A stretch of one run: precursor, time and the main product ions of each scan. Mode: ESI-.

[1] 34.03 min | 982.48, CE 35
{"mzs": [965.48,964.45,952.56,946.42,938.54,921.58,920.56,908.51,836.61,827.48,814.87,798.44,792.57,780.49,754.51,736.63,683.32,653.43,639.38,636.46,539.40,528.48], "intensities": [20.4,97.0,7.6,2.3,100.0,5.7,37.8,2.9,66.2,2.6,2.2,43.9,6.8,4.4,13.7,2.1,2.4,1.7,1.7,5.5,2.0,2.6]}

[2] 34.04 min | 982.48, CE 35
{"mzs": [966.47,965.49,964.48,953.54,952.50,946.67,939.55,938.49,922.46,921.44,920.49,837.49,836.80,799.49,798.41,792.45,780.55,755.59,754.53,653.41,636.40,528.43], "intensities": [13.2,71.1,100.0,2.8,7.0,3.1,48.0,96.5,2.7,21.7,37.5,23.3,31.1,17.2,60.7,6.7,3.9,2.7,18.2,4.0,8.7,2.6]}

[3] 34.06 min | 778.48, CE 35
{"mzs": [761.56,760.49,735.51,717.54,650.62,632.67,552.44,551.47,535.48,439.32,438.31,420.41,394.40,356.30,338.40,293.37,292.26,274.20,242.17,227.18,226.18,224.13], "intensities": [7.8,21.1,1.8,2.4,2.1,2.1,1.5,10.0,4.5,18.4,100.0,5.1,5.7,4.1,1.5,2.0,12.7,1.7,14.0,1.6,9.7,3.2]}

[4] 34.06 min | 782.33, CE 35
{"mzs": [765.42,764.31,747.25,684.35,667.37,666.38,635.44,569.40,555.43,538.48,537.33,520.34,519.52,507.43,490.42,445.30,441.31,440.36,439.34,339.24,321.24,256.18], "intensities": [13.0,26.1,1.8,95.7,17.7,13.9,1.3,1.6,100.0,10.1,67.3,8.8,4.9,5.7,2.9,1.4,2.4,6.5,3.9,6.3,1.8,1.4]}

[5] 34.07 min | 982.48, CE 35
{"mzs": [966.43,965.51,964.49,960.78,952.48,947.42,939.60,938.49,922.47,921.45,920.51,837.58,836.76,799.51,798.50,792.52,781.40,780.45,755.54,754.49,636.40,539.49], "intensities": [8.9,75.8,86.9,3.6,4.8,4.4,51.1,100.0,3.5,27.2,32.3,40.6,35.4,24.1,50.4,8.9,4.3,5.0,6.8,11.2,10.2,3.9]}

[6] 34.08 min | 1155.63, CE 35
{"mzs": [1138.65,1137.49,1126.64,1125.59,1107.58,1066.67,1065.63,1047.74,1036.79,1035.73,1018.68,1017.56,995.20,994.60,993.64,976.59,975.51,963.70], "intensities": [3.8,4.6,1.3,2.4,1.7,8.4,15.8,1.2,5.9,12.4,1.3,1.9,1.1,42.7,100.0,2.7,1.5,1.4]}

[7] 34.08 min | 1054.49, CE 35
{"mzs": [1037.47,1036.48,1035.84,1024.56,1019.43,1018.45,1012.56,1009.97,1006.45,996.08,994.52,988.61,982.46,964.69,921.62,909.51,892.65,891.48,879.53,849.47,739.40,648.30], "intensities": [45.7,88.0,17.2,91.0,8.9,25.7,45.1,10.1,100.0,13.8,20.2,12.1,10.2,11.4,13.0,98.5,11.4,47.7,33.7,8.0,14.2,18.0]}

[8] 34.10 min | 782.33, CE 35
{"mzs": [765.36,764.26,747.36,684.36,667.39,666.36,649.38,635.24,569.45,555.34,538.39,537.31,520.47,519.39,507.39,493.37,445.37,441.38,440.33,439.35,409.26,339.32], "intensities": [15.1,23.4,4.2,100.0,15.9,17.2,4.0,3.1,2.0,95.9,10.9,59.3,6.8,3.5,9.7,2.3,1.6,2.3,3.0,1.7,1.7,7.9]}

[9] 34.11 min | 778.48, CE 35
{"mzs": [762.57,761.52,718.44,553.48,552.37,551.45,536.46,535.31,440.37,439.32,438.30,421.31,420.31,395.46,394.33,293.29,292.20,243.12,242.14,227.18,226.09,224.21], "intensities": [20.8,35.3,3.5,4.2,9.3,8.8,7.9,3.2,23.0,100.0,90.4,3.9,5.4,4.7,8.0,10.4,10.1,8.5,18.2,7.7,10.1,5.1]}

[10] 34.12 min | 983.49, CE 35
{"mzs": [966.59,965.50,964.46,960.77,952.46,939.53,938.50,921.49,920.54,837.63,836.89,799.59,798.46,793.51,792.46,781.54,780.45,755.50,754.43,691.66,653.55,636.50], "intensities": [10.3,67.6,94.2,4.8,8.5,39.4,100.0,25.1,30.3,50.0,72.1,15.8,62.4,4.6,7.1,4.3,3.9,4.1,12.4,8.9,4.0,8.3]}

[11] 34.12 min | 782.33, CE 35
{"mzs": [766.43,765.40,764.34,747.40,685.44,684.40,668.53,667.46,666.57,635.41,556.43,555.36,539.31,538.35,537.32,521.42,520.35,519.41,507.37,445.44,409.49,339.31], "intensities": [6.0,21.5,22.5,7.5,53.5,100.0,5.4,24.4,15.1,2.9,43.9,88.8,4.8,36.8,52.4,2.9,4.3,5.2,9.7,2.9,3.2,6.0]}

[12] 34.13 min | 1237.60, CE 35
{"mzs": [1220.59,1219.57,1193.52,1075.53,1057.71,1057.08,1040.48,1039.50,1021.60,1013.49,997.71,995.53,977.53,955.59,937.57,933.43,913.57,911.34,895.45,893.29,869.45,604.33], "intensities": [5.8,34.7,16.6,6.5,68.9,25.1,5.7,41.6,10.4,14.0,5.6,14.6,6.3,31.7,6.5,6.9,100.0,6.4,14.7,4.7,10.5,9.0]}

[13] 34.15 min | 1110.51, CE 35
{"mzs": [1092.46,930.57,912.45,894.52,870.52,828.62,799.47,786.47,769.44,767.48,612.45], "intensities": [1.1,100.0,12.5,1.1,6.0,6.6,1.1,16.1,3.2,1.8,3.2]}

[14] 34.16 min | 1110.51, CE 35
{"mzs": [1094.60,1093.57,932.49,931.53,930.78,914.50,913.50,912.58,895.44,872.51,871.50,829.54,828.59,800.59,788.57,787.52,786.49,770.61,769.67,768.54,613.38,612.37], "intensities": [1.3,3.0,30.2,100.0,28.0,4.8,9.0,2.6,2.0,2.2,6.5,5.0,2.1,1.8,3.6,15.4,6.0,1.9,2.9,1.6,2.1,2.4]}

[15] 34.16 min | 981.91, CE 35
{"mzs": [965.56,964.43,960.02,952.62,951.18,947.57,946.54,938.49,921.47,920.52,908.54,836.43,827.44,814.51,798.46,792.57,780.49,772.11,763.03,754.45,690.91,636.46], "intensities": [11.0,67.5,4.6,4.8,3.6,3.0,2.3,70.7,5.1,27.2,1.9,100.0,6.3,2.7,25.1,5.2,3.4,3.0,2.3,8.9,8.1,4.4]}

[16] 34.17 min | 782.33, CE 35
{"mzs": [766.46,765.34,764.26,761.36,748.51,747.49,685.34,684.32,668.36,667.41,666.46,556.46,555.37,539.30,538.31,537.31,521.55,520.40,519.58,508.39,507.43,339.20], "intensities": [2.6,30.1,21.3,4.8,2.6,4.2,51.9,94.1,8.3,21.3,13.6,48.4,100.0,4.4,44.7,52.3,4.6,5.9,4.9,3.9,6.5,2.9]}

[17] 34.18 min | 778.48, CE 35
{"mzs": [765.82,762.42,761.49,749.81,718.66,688.94,552.61,537.47,536.41,440.28,439.30,438.35,437.39,421.02,395.48,293.11,292.29,243.32,242.20,227.26,226.21,224.19], "intensities": [5.8,13.8,29.0,9.7,5.3,4.8,9.5,6.5,5.6,19.7,100.0,54.2,10.1,12.4,9.6,5.4,20.6,5.4,9.4,7.2,6.5,7.0]}

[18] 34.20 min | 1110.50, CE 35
{"mzs": [1092.53,1050.48,930.49,912.52,870.47,828.52,786.57,769.59,767.59,612.46], "intensities": [1.8,1.2,100.0,12.8,6.6,6.1,15.8,3.6,1.8,3.4]}

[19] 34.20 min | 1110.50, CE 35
{"mzs": [1093.48,1051.53,932.57,931.54,930.60,914.56,913.51,912.66,895.59,872.66,871.50,870.47,829.53,828.52,799.52,788.40,787.50,786.68,770.40,769.43,613.46,612.52], "intensities": [2.1,1.0,21.2,100.0,19.3,3.1,9.9,2.2,1.3,1.8,5.2,1.4,4.2,1.4,1.0,1.8,14.0,7.2,3.2,1.6,1.9,1.3]}

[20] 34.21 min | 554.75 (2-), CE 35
{"mzs": [930.56,524.82,465.41,464.78,455.90,446.94,435.45,434.82,413.82], "intensities": [1.5,2.5,11.9,100.0,14.6,1.3,1.2,9.6,1.9]}

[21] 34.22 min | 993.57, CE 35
{"mzs": [976.50,975.59,970.88,963.61,957.73,946.62,945.56,932.24,865.66,847.63,778.56,720.42,650.60,438.50,411.40], "intensities": [2.6,40.0,1.2,100.0,2.3,2.5,16.6,1.4,1.6,3.4,1.8,1.3,1.5,1.4,1.3]}

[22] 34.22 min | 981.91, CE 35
{"mzs": [965.52,964.46,959.95,952.65,947.51,938.51,934.53,921.53,920.48,908.54,890.78,836.49,827.32,814.48,798.56,792.40,754.55,736.52,690.97,653.28,636.32,539.32], "intensities": [15.7,79.7,2.1,4.1,2.2,100.0,2.2,6.3,39.4,4.9,2.2,79.1,2.9,2.4,31.6,7.1,11.7,2.3,3.8,3.4,7.3,2.2]}

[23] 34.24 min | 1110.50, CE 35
{"mzs": [1092.61,930.47,912.49,894.46,870.48,828.52,786.55,769.55,767.49,630.52,612.34], "intensities": [1.4,100.0,11.8,1.4,6.6,4.9,17.4,2.7,2.1,1.1,2.1]}

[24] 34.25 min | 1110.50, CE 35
{"mzs": [1092.64,931.49,930.47,913.55,912.46,894.45,871.56,870.46,829.63,828.52,787.47,786.47,769.51,767.49,612.48], "intensities": [1.3,19.5,100.0,3.7,11.1,1.3,1.3,5.3,1.1,5.7,2.7,17.5,2.3,1.6,2.9]}

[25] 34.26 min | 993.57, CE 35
{"mzs": [976.75,975.57,963.63,958.68,957.61,946.72,945.53,865.67,847.61,778.59,720.39,438.33,411.36], "intensities": [3.5,33.8,100.0,2.7,2.4,1.8,13.5,2.5,3.0,2.3,2.0,2.0,1.1]}

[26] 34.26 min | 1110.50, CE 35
{"mzs": [1093.66,932.58,931.53,930.71,914.52,913.59,912.78,896.42,872.54,871.61,830.55,829.60,828.53,811.46,788.54,787.41,786.45,771.46,770.42,769.48,768.61,613.53], "intensities": [4.1,53.2,100.0,36.8,8.4,8.8,4.9,1.8,3.1,4.9,2.7,5.5,1.5,3.2,6.8,16.5,10.2,2.2,3.2,2.1,3.1,1.7]}

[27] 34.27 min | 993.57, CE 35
{"mzs": [977.58,976.62,975.62,964.71,963.62,958.57,957.70,947.64,946.62,945.65,866.72,865.65,848.66,847.63,835.84,818.51,817.59,779.59,778.64,750.71,438.30,411.37], "intensities": [3.5,24.9,46.8,54.3,100.0,2.1,2.2,1.8,11.5,14.8,1.3,3.3,1.8,2.6,1.0,1.2,1.4,1.7,3.0,1.2,2.2,1.8]}

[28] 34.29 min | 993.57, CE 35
{"mzs": [976.68,975.59,963.56,957.55,946.60,945.56,865.65,849.62,847.49,778.64,438.41,411.38], "intensities": [4.5,41.2,100.0,2.0,3.4,13.0,2.7,1.7,3.7,2.5,1.4,1.6]}

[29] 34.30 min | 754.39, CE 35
{"mzs": [737.46,736.42,719.41,639.47], "intensities": [1.4,100.0,58.0,1.9]}

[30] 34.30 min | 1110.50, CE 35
{"mzs": [1093.59,1092.46,1050.59,1048.09,931.46,930.50,913.47,912.50,894.52,871.56,870.45,829.55,828.47,787.58,786.45,769.57,767.48,744.50,612.51], "intensities": [1.2,2.3,1.1,1.1,40.1,100.0,9.0,9.6,2.0,1.3,3.5,2.3,4.8,5.5,20.2,2.5,2.1,1.0,3.0]}

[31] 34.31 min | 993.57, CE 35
{"mzs": [977.64,976.61,975.62,964.59,963.61,957.67,947.57,946.58,945.59,865.59,849.71,848.62,847.54,817.46,779.65,778.57,750.34,720.59,650.46,551.54,438.41,411.44], "intensities": [1.7,23.6,41.1,51.7,100.0,1.6,1.4,9.7,14.0,2.9,1.2,1.9,4.5,1.5,1.4,1.7,1.0,1.4,1.9,1.0,2.5,1.4]}

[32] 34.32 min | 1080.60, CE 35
{"mzs": [1063.53,1062.65,1050.62,1044.83,1033.67,1032.60,1027.53,1020.80,1015.73,1003.62,1002.58,982.65,981.90,964.40,938.55,874.90,865.76,865.04,861.81,847.58,835.59,778.62], "intensities": [1.8,28.1,100.0,2.8,1.9,17.4,1.5,2.8,3.4,1.1,5.3,3.3,1.1,1.0,3.0,1.8,5.5,1.5,1.9,12.3,1.1,2.7]}

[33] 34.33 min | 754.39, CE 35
{"mzs": [737.39,736.42,719.43,639.32], "intensities": [1.5,100.0,61.0,2.7]}

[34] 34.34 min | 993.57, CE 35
{"mzs": [977.95,977.34,976.54,975.63,964.70,963.63,959.08,957.63,946.67,945.58,941.59,928.63,918.83,866.68,848.86,847.58,778.49,750.78,747.58,720.40,650.53,621.25], "intensities": [1.3,2.5,30.6,46.3,100.0,80.9,2.4,3.2,14.0,9.3,3.1,3.1,2.1,3.7,2.1,5.4,1.3,1.4,1.5,2.8,3.9,1.2]}

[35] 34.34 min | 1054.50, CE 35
{"mzs": [1037.51,1036.47,1024.52,1019.45,1018.41,1012.58,1006.53,994.58,982.49,964.53,939.46,921.43,909.50,892.46,891.49,879.56,739.38,709.48,648.44,618.33,503.43,464.36], "intensities": [36.1,94.4,82.9,5.0,6.1,48.3,92.5,4.8,4.6,4.7,12.6,10.6,100.0,5.2,32.4,20.1,16.9,7.4,15.0,4.9,14.5,6.2]}

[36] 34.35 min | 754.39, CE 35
{"mzs": [738.41,737.47,736.40,720.52,719.42,640.55,639.46], "intensities": [1.3,100.0,66.1,59.8,31.4,2.8,2.3]}

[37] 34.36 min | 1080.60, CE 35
{"mzs": [1063.55,1062.62,1050.68,1044.60,1033.62,1032.56,1020.59,1015.73,1014.52,1002.64,982.45,938.64,865.51,847.48,835.65,778.58,498.44], "intensities": [1.3,21.2,100.0,1.9,2.3,9.9,2.4,3.7,1.7,6.1,1.2,1.2,6.2,10.2,1.9,3.3,1.4]}

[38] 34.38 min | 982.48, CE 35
{"mzs": [965.61,964.46,952.59,947.59,946.43,938.50,921.56,920.53,902.40,836.59,798.44,792.43,780.46,754.56,736.43,683.44,653.36,636.46,621.38,572.45,539.52,442.43], "intensities": [15.2,92.6,5.3,2.4,2.7,100.0,6.9,34.2,2.1,16.1,51.6,7.7,3.3,11.8,3.0,2.2,2.6,10.0,2.3,3.1,2.2,2.2]}

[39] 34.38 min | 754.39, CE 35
{"mzs": [736.47,719.44,639.58], "intensities": [100.0,58.8,3.7]}

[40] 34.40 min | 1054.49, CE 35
{"mzs": [1037.54,1036.46,1035.86,1024.57,1019.50,1018.43,1012.50,1007.62,1006.59,1005.99,994.57,982.55,964.32,939.50,921.52,909.51,892.54,891.43,879.46,867.47,739.51,503.39], "intensities": [45.4,78.4,7.5,84.9,7.0,7.0,42.6,9.3,88.1,5.7,6.4,6.1,8.1,7.7,9.7,100.0,6.5,29.4,21.5,8.6,7.9,12.6]}

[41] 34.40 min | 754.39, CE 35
{"mzs": [737.43,736.42,731.14,720.54,719.48,640.58,639.70], "intensities": [100.0,78.0,1.1,60.1,33.7,3.1,1.9]}

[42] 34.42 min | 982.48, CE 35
{"mzs": [965.52,964.48,960.02,952.52,947.51,946.54,938.48,934.53,921.55,920.50,908.50,837.09,836.38,798.51,792.43,780.48,754.49,736.49,653.31,636.51,572.56,539.44], "intensities": [16.5,94.5,2.4,6.8,2.0,3.4,100.0,2.1,7.1,38.6,3.2,3.7,12.9,47.5,6.1,5.5,11.7,2.6,2.8,6.8,2.1,3.7]}

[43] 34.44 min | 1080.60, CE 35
{"mzs": [1062.58,1050.59,1044.59,1033.61,1032.60,1020.64,1015.69,1014.66,1002.72,982.54,958.36,904.61,865.54,847.60,830.54,829.76,817.52,807.45,778.58,650.50,468.46], "intensities": [26.4,100.0,1.2,2.9,15.2,3.6,2.0,1.5,5.5,1.5,1.1,1.1,6.3,9.7,1.3,1.6,1.5,1.4,2.4,1.3,1.2]}

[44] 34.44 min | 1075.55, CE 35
{"mzs": [1058.59,1057.55,1056.95,1039.61,1031.62,1027.53,1013.56,1009.55,985.51,984.89,967.48,955.60,937.44,913.53,911.57,896.43,895.51,894.64,893.90,869.52,851.46,848.32], "intensities": [4.5,21.5,4.0,3.1,5.2,2.3,2.7,1.9,18.5,1.7,6.1,31.2,4.2,100.0,3.7,2.2,14.6,4.1,2.4,12.5,8.3,2.3]}

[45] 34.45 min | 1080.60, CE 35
{"mzs": [1063.60,1062.62,1051.65,1050.65,1045.69,1044.67,1033.67,1032.62,1021.57,1020.79,1015.63,1003.62,1002.50,983.49,965.36,866.57,865.52,848.54,847.62,829.67,778.66,778.03], "intensities": [30.3,22.0,100.0,99.5,2.6,1.9,13.9,14.2,3.4,3.5,3.1,6.7,7.7,4.7,1.6,5.9,8.1,7.2,9.4,1.8,2.5,2.2]}

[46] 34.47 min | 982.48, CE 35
{"mzs": [965.58,964.43,952.53,947.54,946.46,938.50,934.62,921.50,920.47,908.38,890.51,837.06,836.41,798.45,792.53,781.49,754.54,683.48,636.51,539.45,528.32,398.40], "intensities": [21.6,100.0,6.8,4.0,3.1,97.3,2.4,8.4,36.7,4.1,2.3,7.5,9.9,46.7,4.9,2.3,11.3,4.3,7.6,4.6,3.3,5.6]}

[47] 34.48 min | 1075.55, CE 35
{"mzs": [1057.60,1039.30,1031.66,1022.87,1013.55,1009.38,985.63,977.50,967.58,955.54,943.37,941.45,937.55,913.61,911.52,896.57,895.54,894.40,869.48,851.46,807.55,666.40], "intensities": [24.0,3.1,5.6,1.7,2.3,2.5,14.1,2.0,5.0,29.2,1.7,3.0,4.5,100.0,3.2,2.1,14.1,4.3,14.6,6.7,2.5,2.6]}

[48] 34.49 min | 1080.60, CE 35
{"mzs": [1063.67,1062.64,1051.71,1050.64,1045.51,1034.41,1033.60,1032.59,1021.54,1020.33,1015.59,1014.61,1003.68,1002.62,874.62,866.65,865.55,848.62,847.53,807.83,779.62,778.56], "intensities": [26.3,26.0,100.0,87.5,1.5,2.8,20.4,10.6,6.5,2.1,4.7,1.5,6.4,5.3,1.6,7.6,8.3,9.4,9.9,1.6,3.4,3.2]}

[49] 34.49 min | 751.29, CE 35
{"mzs": [733.36,653.28,635.50,604.46,584.39,524.28,506.35,487.42,480.42,469.36,429.37,411.09,340.28,329.35], "intensities": [8.0,82.8,1.7,1.1,2.6,100.0,1.8,3.5,8.9,5.6,4.5,1.1,31.9,3.8]}

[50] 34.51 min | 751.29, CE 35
{"mzs": [733.39,669.17,653.37,635.24,604.38,584.52,524.26,506.48,487.35,480.43,469.31,429.25,411.35,358.28,340.24,329.27,311.26], "intensities": [6.8,1.3,100.0,2.2,1.6,3.3,92.2,1.4,2.9,11.2,10.1,6.7,2.1,1.5,40.8,5.2,1.0]}

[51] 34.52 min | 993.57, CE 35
{"mzs": [978.66,977.61,976.61,965.65,964.59,959.69,958.57,947.68,946.58,866.60,848.72,779.61,778.70,439.42], "intensities": [1.3,17.7,44.5,30.0,100.0,1.6,2.4,5.4,16.8,3.1,2.4,1.9,1.0,1.0]}

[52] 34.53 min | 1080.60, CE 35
{"mzs": [1063.58,1062.61,1051.65,1050.62,1033.56,1032.54,1021.57,1020.70,1015.66,1014.75,1003.68,1002.71,983.55,904.74,866.56,865.56,848.56,847.61,836.69,807.50,779.60,778.66], "intensities": [22.2,22.9,73.8,100.0,11.7,12.5,1.7,1.7,2.0,1.9,5.8,9.3,1.6,1.6,6.0,9.4,7.4,8.1,1.8,2.3,1.7,3.6]}

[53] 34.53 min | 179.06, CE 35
{"mzs": [162.96,135.00,72.93], "intensities": [100.0,11.3,1.2]}

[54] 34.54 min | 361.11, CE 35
{"mzs": [343.01,181.05,179.04,163.04], "intensities": [1.0,100.0,1.1,3.7]}

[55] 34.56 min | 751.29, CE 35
{"mzs": [733.35,653.30,635.41,604.40,584.45,524.35,487.27,480.48,469.37,429.34,358.29,340.25,329.23,296.20], "intensities": [5.8,100.0,1.4,1.2,3.7,86.7,3.2,9.0,7.9,4.6,1.9,32.4,5.2,1.2]}

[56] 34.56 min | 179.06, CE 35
{"mzs": [163.02,135.04,119.05], "intensities": [100.0,11.3,1.4]}

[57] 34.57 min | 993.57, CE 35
{"mzs": [978.76,977.61,976.60,965.72,964.57,959.70,958.66,948.75,947.61,946.58,898.49,866.70,848.60,779.56,721.53,412.44], "intensities": [1.1,21.2,42.3,34.6,100.0,1.4,2.2,1.3,7.3,15.1,1.8,2.8,3.4,2.0,1.0,1.2]}

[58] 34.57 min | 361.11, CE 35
{"mzs": [343.09,180.98,163.07], "intensities": [1.1,100.0,3.0]}

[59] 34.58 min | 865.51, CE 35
{"mzs": [848.42,847.50,842.83,836.87,835.65,817.66,815.88,791.62,778.72,774.61,767.28,757.19,718.64,689.77,650.48,604.37,592.44,551.50,534.44,438.43,394.47,246.37], "intensities": [4.9,46.3,3.1,2.9,100.0,11.9,4.9,4.4,7.3,5.4,2.7,2.3,3.1,3.5,10.1,2.6,2.6,4.9,2.5,32.6,2.7,2.1]}

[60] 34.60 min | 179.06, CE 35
{"mzs": [162.96,135.06], "intensities": [100.0,10.8]}

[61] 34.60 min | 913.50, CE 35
{"mzs": [896.59,895.45,869.50,852.45,851.52,825.57,815.36,807.44,797.45,785.38,754.49,737.42,710.60,686.42,671.48,666.37,653.33,648.30,604.44,584.37,524.31,507.38], "intensities": [9.6,49.7,100.0,7.1,59.7,11.1,46.2,28.6,5.1,8.1,4.0,4.0,4.7,18.2,4.0,9.4,8.1,4.2,13.3,4.2,5.9,5.2]}

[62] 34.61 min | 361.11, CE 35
{"mzs": [343.13,181.08,163.05,135.01], "intensities": [1.2,100.0,3.9,1.2]}

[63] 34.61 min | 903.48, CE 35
{"mzs": [885.58,873.50,859.46,841.49,829.56,815.58,797.45,771.51], "intensities": [3.0,6.1,100.0,4.9,5.3,23.9,2.0,1.7]}

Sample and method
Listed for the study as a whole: food metagenome, blank sample
Acquired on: LTQ-FT (Thermo Fisher Scientific)
Sample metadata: organism: food metagenome; food: Lactic acid bacteria beverages
Data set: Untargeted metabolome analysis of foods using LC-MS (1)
